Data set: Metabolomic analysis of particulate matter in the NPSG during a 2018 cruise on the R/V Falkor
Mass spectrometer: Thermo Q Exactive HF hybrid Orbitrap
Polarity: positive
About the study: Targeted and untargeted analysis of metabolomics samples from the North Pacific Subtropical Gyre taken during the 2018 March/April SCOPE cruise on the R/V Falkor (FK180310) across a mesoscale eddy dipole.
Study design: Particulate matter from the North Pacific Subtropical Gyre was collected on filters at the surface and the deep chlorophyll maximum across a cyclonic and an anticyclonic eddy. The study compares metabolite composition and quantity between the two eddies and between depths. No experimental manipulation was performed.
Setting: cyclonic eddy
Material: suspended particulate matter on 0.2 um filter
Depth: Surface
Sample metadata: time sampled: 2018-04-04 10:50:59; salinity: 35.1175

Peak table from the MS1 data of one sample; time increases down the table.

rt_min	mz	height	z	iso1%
13.17	702.862	2.5e5	-	-
13.17	297.898	2.5e5	-	-
13.17	126.066	2.4e5	-	-
13.17	324.943	2.1e5	-	-
13.17	486.859	1.9e5	-	-
13.17	111.056	1.8e5	-	-
13.17	827.947	1.8e5	-	-
13.17	120.957	1.7e5	-	-
13.17	139.979	1.7e5	-	-
13.17	499.824	1.6e5	-	-
13.17	213.099	1.4e5	-	-
13.17	70.066	1.4e5	-	-
13.17	817.854	1.3e5	-	-
13.17	84.056	1.2e5	-	-
13.17	516.851	1.0e5	-	-
13.17	110.060	9.4e4	-	-
13.17	84.045	7.8e4	-	-
13.17	540.851	7.7e4	-	-
13.18	551.873	1.1e5	-	-
13.18	354.925	1.1e5	-	-
13.18	255.123	1.0e5	-	-
13.18	374.932	9.1e4	-	-
13.18	563.893	8.9e4	-	-
13.18	251.916	6.7e4	-	-
13.18	353.056	6.3e4	-	-
13.18	98.069	5.6e4	-	-
13.20	407.936	3.9e5	-	-
13.20	511.896	3.0e5	-	-
13.20	179.981	3.0e5	-	-
13.20	650.501	2.5e5	1	52
13.20	575.977	2.4e5	-	-
13.20	510.847	2.4e5	1	23
13.20	765.494	2.3e5	1	66
13.20	460.983	2.1e5	-	-
13.20	122.547	2.1e5	-	-
13.20	368.905	2.0e5	-	-
13.20	584.913	2.0e5	-	-
13.20	461.928	1.7e5	1	35
13.20	250.026	1.5e5	-	-
13.20	683.831	1.5e5	1	35
13.20	134.027	1.4e5	-	-
13.20	814.902	1.4e5	-	-
13.20	598.893	1.4e5	-	-
13.20	625.840	1.3e5	-	-
13.20	713.888	1.2e5	-	-
13.20	197.992	8.5e4	-	-
13.20	223.133	7.8e4	-	-
13.20	269.926	7.8e4	-	-
13.20	816.950	7.2e4	-	-
13.20	690.972	6.2e4	-	-
13.22	103.051	2.4e5	-	-
13.22	73.532	2.2e5	-	-
13.22	483.899	1.9e5	-	-
13.22	568.836	1.8e5	1	32
13.22	220.024	1.7e5	-	-
13.22	498.862	1.5e5	-	-
13.22	513.894	1.4e5	-	-
13.22	364.014	1.3e5	-	-
13.22	826.885	1.2e5	-	-
13.22	678.887	1.2e5	-	-
13.22	584.814	1.1e5	-	-
13.22	464.877	1.1e5	-	-
13.22	535.506	9.7e4	-	-
13.22	280.958	9.7e4	-	-
13.22	261.997	9.6e4	-	-
13.22	798.824	8.9e4	-	-
13.22	335.964	8.2e4	-	-
13.22	579.871	7.1e4	-	-
13.22	235.938	5.9e4	-	-
13.22	701.956	5.9e4	-	-
13.22	163.112	5.6e4	-	-
13.22	266.223	5.2e4	-	-
13.22	163.968	4.9e4	-	-
13.23	711.892	4.1e5	-	-
13.23	609.863	2.5e5	1	33
13.23	232.991	1.8e5	-	-
13.23	395.950	1.7e5	-	-
13.23	249.020	1.6e5	-	-
13.23	535.895	1.4e5	-	-
13.23	436.879	1.4e5	-	-
13.23	134.025	1.3e5	-	-
13.23	270.975	1.1e5	-	-
13.23	880.488	1.0e5	-	-
13.23	759.452	1.0e5	1	75
13.23	247.025	9.7e4	-	-
13.23	680.883	7.4e4	-	-
13.23	655.831	6.9e4	-	-
13.23	364.962	5.7e4	-	-
13.23	409.932	5.6e4	-	-
13.23	800.820	5.6e4	-	-
13.23	152.107	4.8e4	-	-
13.25	699.908	2.6e5	-	-
13.25	135.032	1.5e5	-	-
13.25	881.487	1.1e5	-	-
13.25	95.546	9.7e4	-	-
13.25	170.089	8.0e4	-	-
13.25	699.808	7.6e4	-	-
13.26	111.040	2.7e5	-	-
13.26	339.345	2.2e5	-	-
13.26	294.938	1.6e5	-	-
